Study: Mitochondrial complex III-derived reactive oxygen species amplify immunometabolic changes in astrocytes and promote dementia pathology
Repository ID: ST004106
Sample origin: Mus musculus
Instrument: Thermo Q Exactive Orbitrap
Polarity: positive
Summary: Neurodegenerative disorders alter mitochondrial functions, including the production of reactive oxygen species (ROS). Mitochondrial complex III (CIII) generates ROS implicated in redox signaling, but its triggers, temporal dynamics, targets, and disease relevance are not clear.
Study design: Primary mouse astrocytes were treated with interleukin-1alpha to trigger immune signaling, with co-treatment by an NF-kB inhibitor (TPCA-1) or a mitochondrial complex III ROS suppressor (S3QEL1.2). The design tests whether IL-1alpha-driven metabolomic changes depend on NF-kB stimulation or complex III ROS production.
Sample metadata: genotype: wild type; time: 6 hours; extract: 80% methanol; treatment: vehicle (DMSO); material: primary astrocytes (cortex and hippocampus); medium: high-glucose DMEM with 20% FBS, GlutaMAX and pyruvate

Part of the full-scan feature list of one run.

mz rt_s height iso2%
300.983 743 9.7e5 16
140.011 744 3.0e6 -
196.961 744 1.1e6 -
116.011 744 6.2e5 -
414.883 746 4.0e6 12
357.933 746 2.3e6 14
98.984 746 2.2e6 -
433.886 746 1.5e6 3
400.900 746 8.8e5 -
192.032 749 3.2e7 4
146.027 749 5.3e6 5
416.860 749 4.6e6 2
336.893 749 1.3e6 -
163.133 755 3.5e6 -
190.071 755 6.3e5 -
144.982 756 1.2e6 47
258.110 759 7.7e5 -
243.026 760 8.7e5 -
438.842 762 1.1e6 -
291.129 765 3.9e6 1
324.128 766 9.6e5 -
147.076 770 2.7e6 -
186.016 781 1.1e6 -
310.113 782 3.2e6 2
203.150 786 1.8e6 -
725.925 791 1.3e6 17
212.095 794 4.9e6 -
165.051 794 4.5e6 -
206.077 794 2.5e6 14
167.048 794 6.6e5 -
508.002 796 1.1e7 3
570.998 796 7.6e6 17
529.971 796 6.3e6 15
627.948 796 1.9e6 -
546.998 796 9.0e5 15
584.088 797 2.8e6 6
405.009 797 2.4e6 3
422.035 798 1.6e6 3
136.062 798 1.5e6 -
248.076 803 8.3e5 -
277.102 809 6.7e5 -
104.070 826 1.2e6 -
613.158 827 7.9e6 9
189.159 827 3.7e6 1
307.083 827 6.1e5 -
308.090 828 6.1e6 -
635.141 828 7.2e5 9
83.060 836 1.9e6 -
355.018 850 6.4e5 -
165.051 860 3.9e6 -
83.060 866 1.9e6 -
502.002 867 1.4e6 4
547.971 867 1.2e6 15
484.975 867 8.6e5 4
523.971 867 6.0e5 11
483.991 881 1.1e6 3
505.960 881 6.9e5 15
133.097 882 2.7e6 1
116.070 882 1.4e6 -
316.051 887 1.0e6 13
297.056 887 6.5e5 13
144.102 900 1.6e6 -
83.060 902 1.5e6 -
167.048 902 6.6e5 -
161.128 904 1.2e7 30
165.051 904 4.5e6 -
144.102 904 1.7e6 -
246.181 913 2.6e6 1
523.997 927 6.6e5 4
165.051 930 4.5e6 -
104.070 932 1.2e6 -
167.048 936 6.8e5 -
129.102 937 6.8e5 -
84.081 940 7.4e5 -
131.089 944 1.3e6 -
148.110 945 7.3e5 -
358.200 945 7.1e5 -
598.067 945 5.8e5 6
147.113 946 9.0e7 -
130.086 946 2.0e7 -
84.081 946 9.4e5 -
129.102 947 1.1e6 -
229.103 947 6.6e5 -
169.094 949 9.4e5 -
147.117 949 5.5e5 -
152.047 950 8.5e5 -
152.047 955 8.0e5 -
114.091 960 1.0e6 -
158.154 960 8.0e5 -
175.125 970 6.7e5 -
158.092 974 7.5e5 -
175.127 975 7.3e5 -
175.112 975 6.6e5 -
175.119 978 1.1e8 -
176.116 978 1.6e6 2
197.101 978 1.1e6 -
158.092 978 7.8e5 -
83.060 979 1.9e6 -
167.048 980 6.9e5 -
166.051 981 5.5e5 -
186.034 983 5.8e5 -
165.051 986 4.8e6 -
163.133 986 3.9e6 -
152.047 993 8.2e5 -
189.134 999 1.3e6 -
322.076 1011 2.2e6 2
344.058 1012 1.1e6 2
104.070 1012 1.0e6 -
165.051 1029 4.4e6 -
167.048 1033 6.4e5 -
165.051 1051 4.5e6 -
